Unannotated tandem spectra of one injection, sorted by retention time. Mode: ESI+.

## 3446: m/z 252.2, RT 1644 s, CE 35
175.0(6.49)
207.1(100.00)
208.1(7.48)
211.0(4.53)

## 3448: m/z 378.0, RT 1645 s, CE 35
308.0(5.10)
309.2(29.32)
310.0(100.00)
311.0(13.22)

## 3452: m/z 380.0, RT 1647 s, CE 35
310.0(20.72)
311.0(41.09)
312.0(100.00)
313.1(12.84)

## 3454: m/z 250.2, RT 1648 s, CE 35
101.1(5.75)
115.0(31.03)
117.2(9.18)
173.0(100.00)
174.1(13.42)
175.0(7.49)
230.9(6.13)

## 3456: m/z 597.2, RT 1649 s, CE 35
441.1(4.82)
459.0(100.00)
476.9(20.14)
483.0(9.95)
513.0(5.53)
525.1(55.32)
543.0(24.88)
560.9(97.12)
578.8(24.55)

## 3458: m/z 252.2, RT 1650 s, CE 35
175.1(6.84)
207.1(100.00)
208.2(9.06)
211.0(4.72)

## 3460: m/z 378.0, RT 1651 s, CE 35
308.0(4.52)
308.9(16.64)
309.9(100.00)
311.0(12.79)

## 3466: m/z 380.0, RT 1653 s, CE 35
310.0(17.40)
311.0(36.74)
311.9(100.00)
312.9(12.21)
364.1(12.88)

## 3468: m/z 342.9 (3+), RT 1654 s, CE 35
120.1(20.31)
176.2(6.18)
221.1(12.32)
249.2(12.78)
327.3(6.27)
389.7(90.23)
390.4(37.52)
431.7(6.13)
440.5(100.00)
441.4(8.11)
445.3(60.89)
445.9(36.06)

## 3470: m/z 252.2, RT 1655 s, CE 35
175.1(4.79)
207.1(100.00)
208.1(6.92)

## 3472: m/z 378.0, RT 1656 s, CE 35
308.0(5.22)
309.3(27.93)
310.0(100.00)
311.0(12.57)

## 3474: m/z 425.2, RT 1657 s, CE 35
185.1(7.92)
213.2(4.02)
263.1(100.00)
264.2(22.88)
305.2(6.88)
381.2(27.47)
382.2(4.32)

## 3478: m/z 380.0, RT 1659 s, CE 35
310.0(16.39)
311.0(39.62)
311.9(100.00)
313.0(13.00)
364.1(13.26)

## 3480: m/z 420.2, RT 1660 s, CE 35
211.0(7.17)
256.4(8.10)
257.1(26.49)
258.0(12.54)
259.2(8.06)
273.2(100.00)
274.2(9.21)
331.0(12.82)
373.1(11.70)
374.1(14.37)
378.0(13.89)
385.2(8.87)
396.1(15.32)
397.9(9.56)
401.1(34.72)
402.2(32.30)
403.1(21.74)
404.1(9.29)
407.4(9.36)
408.1(22.39)
409.9(12.21)
410.9(11.99)

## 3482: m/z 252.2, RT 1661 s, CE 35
175.0(4.98)
207.1(100.00)
208.2(7.50)
211.0(4.14)

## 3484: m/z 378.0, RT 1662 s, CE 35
308.2(6.35)
309.1(20.84)
309.9(100.00)
310.9(13.68)

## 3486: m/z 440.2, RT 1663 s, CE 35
422.1(100.00)
423.1(20.14)

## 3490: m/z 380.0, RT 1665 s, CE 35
310.1(19.70)
311.0(41.77)
312.0(100.00)
313.1(12.77)

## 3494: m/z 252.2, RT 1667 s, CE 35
175.1(6.16)
207.0(100.00)
208.1(6.04)
211.1(5.13)

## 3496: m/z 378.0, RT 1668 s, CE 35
308.0(6.41)
309.1(21.13)
309.9(100.00)
310.9(12.83)

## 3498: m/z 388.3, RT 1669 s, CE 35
371.2(100.00)
372.2(12.34)

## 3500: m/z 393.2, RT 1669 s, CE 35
149.0(55.37)
150.1(49.41)
217.1(8.44)
241.3(16.98)
243.0(10.51)
261.8(19.87)
264.7(11.05)
280.1(32.74)
305.3(9.15)
309.3(9.88)
310.0(9.27)
311.8(14.32)
319.7(11.12)
324.2(11.12)
331.2(21.19)
344.3(14.15)
347.2(20.87)
348.5(45.19)
349.2(42.94)
374.4(20.37)
375.2(38.38)
393.3(100.00)

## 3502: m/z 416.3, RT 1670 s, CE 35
371.1(100.00)
372.2(14.49)

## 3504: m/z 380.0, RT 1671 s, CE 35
309.9(19.57)
310.9(39.58)
311.9(100.00)
312.9(13.53)

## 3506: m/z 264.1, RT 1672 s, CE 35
102.1(100.00)

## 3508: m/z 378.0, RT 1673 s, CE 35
308.1(4.47)
309.2(22.31)
310.0(100.00)
311.1(11.03)

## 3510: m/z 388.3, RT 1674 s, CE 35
371.1(100.00)
372.2(13.70)

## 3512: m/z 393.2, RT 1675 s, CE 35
148.9(98.88)
150.1(66.70)
228.3(39.82)
233.3(30.08)
260.6(43.99)
261.6(60.01)
264.3(28.39)
279.6(52.78)
287.3(27.95)
300.0(30.76)
301.2(31.01)
305.3(30.37)
310.2(24.19)
331.2(32.30)
335.2(21.57)
349.3(100.00)
372.8(33.59)
375.0(55.32)
375.7(27.10)
377.1(20.26)
384.3(40.04)
393.3(99.37)

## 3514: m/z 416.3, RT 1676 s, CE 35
371.2(100.00)
372.2(16.46)

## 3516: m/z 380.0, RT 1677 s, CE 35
309.9(25.22)
311.0(42.48)
311.9(100.00)
312.9(12.30)

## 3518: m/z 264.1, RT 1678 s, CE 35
102.1(100.00)
116.1(7.28)

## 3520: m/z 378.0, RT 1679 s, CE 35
308.1(4.80)
309.2(25.81)
310.0(100.00)
311.0(13.13)

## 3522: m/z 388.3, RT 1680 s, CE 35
227.0(4.16)
371.2(100.00)
372.3(14.34)

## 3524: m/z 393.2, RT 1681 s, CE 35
148.9(100.00)
150.0(69.97)
167.1(18.51)
170.0(9.80)
224.2(15.80)
228.2(26.93)
260.8(58.59)
261.6(14.50)
273.1(17.50)
279.3(23.74)
280.1(33.47)
305.3(15.48)
309.8(9.59)
312.0(18.23)
348.2(30.35)
349.2(94.82)
350.3(23.56)
351.3(20.62)
375.2(48.39)
376.1(31.84)
384.5(21.04)
393.4(69.43)

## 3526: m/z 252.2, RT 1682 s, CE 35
175.0(4.19)
207.1(100.00)
208.2(11.51)
210.9(6.60)

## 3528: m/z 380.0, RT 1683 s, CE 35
309.9(19.25)
310.9(40.99)
311.9(100.00)
313.0(12.29)

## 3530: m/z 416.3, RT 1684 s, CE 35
371.2(100.00)
372.2(14.88)

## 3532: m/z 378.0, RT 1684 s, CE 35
308.1(5.65)
309.3(26.61)
310.0(100.00)
311.0(12.18)

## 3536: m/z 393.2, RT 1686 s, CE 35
149.1(100.00)
150.2(70.51)
231.3(29.10)
260.8(22.99)
261.7(21.33)
279.0(47.53)
280.1(47.09)
303.8(18.90)
312.2(27.47)
313.5(28.25)
324.1(32.79)
331.1(34.23)
333.3(28.32)
345.9(29.54)
347.0(30.22)
349.1(49.44)
351.1(25.90)
353.1(28.52)
374.9(42.72)
376.1(31.54)
382.9(19.03)
393.3(53.81)

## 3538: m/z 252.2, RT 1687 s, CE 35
175.1(4.25)
207.1(100.00)
208.1(9.08)
211.0(6.61)

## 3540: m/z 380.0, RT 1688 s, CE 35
309.9(20.24)
311.0(41.85)
311.9(100.00)
313.0(12.88)

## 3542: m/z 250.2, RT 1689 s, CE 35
101.0(5.73)
115.0(29.35)
117.0(9.91)
173.0(100.00)
174.0(9.99)
175.0(8.01)

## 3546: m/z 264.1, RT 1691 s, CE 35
102.1(100.00)

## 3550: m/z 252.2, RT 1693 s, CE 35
175.1(5.06)
207.1(100.00)
208.1(7.53)
211.1(6.35)

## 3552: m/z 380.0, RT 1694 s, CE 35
310.0(17.22)
311.0(43.02)
311.9(100.00)
313.0(13.01)

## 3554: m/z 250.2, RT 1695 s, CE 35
101.1(4.55)
115.0(30.96)
117.1(12.17)
173.0(100.00)
174.0(9.39)
175.0(9.77)
231.0(5.71)

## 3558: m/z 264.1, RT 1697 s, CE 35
102.0(100.00)

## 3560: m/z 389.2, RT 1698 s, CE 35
191.2(5.11)
209.1(23.79)
227.1(14.67)
371.2(100.00)
372.2(18.31)

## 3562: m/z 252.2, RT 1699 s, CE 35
175.1(4.15)
207.1(100.00)
208.2(8.39)
211.0(7.90)

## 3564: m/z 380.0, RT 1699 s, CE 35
310.0(17.44)
310.9(42.94)
311.9(100.00)
312.9(11.52)

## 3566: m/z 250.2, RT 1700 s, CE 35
101.0(4.85)
115.0(30.69)
117.1(13.06)
173.0(100.00)
174.0(12.42)
175.0(6.22)
231.0(6.11)

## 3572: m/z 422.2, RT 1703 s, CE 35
273.2(4.33)
274.2(5.35)
276.0(16.88)
293.2(100.00)
294.1(12.24)

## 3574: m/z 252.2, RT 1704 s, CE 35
175.0(5.00)
207.0(100.00)
208.1(9.80)
211.0(4.85)

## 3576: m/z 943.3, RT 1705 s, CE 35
287.2(6.63)
313.1(7.14)
331.2(4.47)
349.1(15.59)
433.0(4.68)
511.1(100.00)
512.1(15.78)

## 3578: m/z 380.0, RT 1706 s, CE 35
310.0(31.10)
311.0(39.62)
311.9(100.00)
312.9(10.78)

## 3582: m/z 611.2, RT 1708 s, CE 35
195.1(11.97)
236.2(5.09)
287.1(17.82)
365.4(10.22)
368.2(8.07)
397.3(78.52)
398.2(26.00)
399.3(4.27)
436.1(11.94)
448.3(100.00)
449.1(72.31)
450.2(9.25)
577.3(21.08)
578.2(8.37)
592.2(5.63)

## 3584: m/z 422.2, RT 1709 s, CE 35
276.1(18.52)
293.1(100.00)
294.1(10.02)

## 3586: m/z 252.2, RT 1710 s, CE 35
175.0(4.86)
207.1(100.00)
208.1(11.58)
229.2(5.46)

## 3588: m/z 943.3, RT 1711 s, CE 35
287.1(9.51)
313.1(7.11)
331.1(7.30)
349.1(17.03)
433.1(6.67)
511.2(100.00)
512.3(14.93)

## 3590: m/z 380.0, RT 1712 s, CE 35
260.2(100.00)
261.2(4.14)
309.9(11.22)
310.9(31.08)
311.9(75.73)
312.9(10.23)

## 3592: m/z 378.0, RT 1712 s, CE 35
308.0(4.24)
309.2(22.56)
310.0(100.00)
311.0(10.21)

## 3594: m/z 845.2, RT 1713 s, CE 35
287.1(89.89)
433.0(100.00)

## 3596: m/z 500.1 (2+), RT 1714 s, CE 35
380.1(100.00)

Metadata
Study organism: Lotus japonicus
Instrument: LTQ-FT (Thermo Fisher Scientific)
Run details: ecotype: B-129; organism: Lotus japonicus; tissue: leaf
Data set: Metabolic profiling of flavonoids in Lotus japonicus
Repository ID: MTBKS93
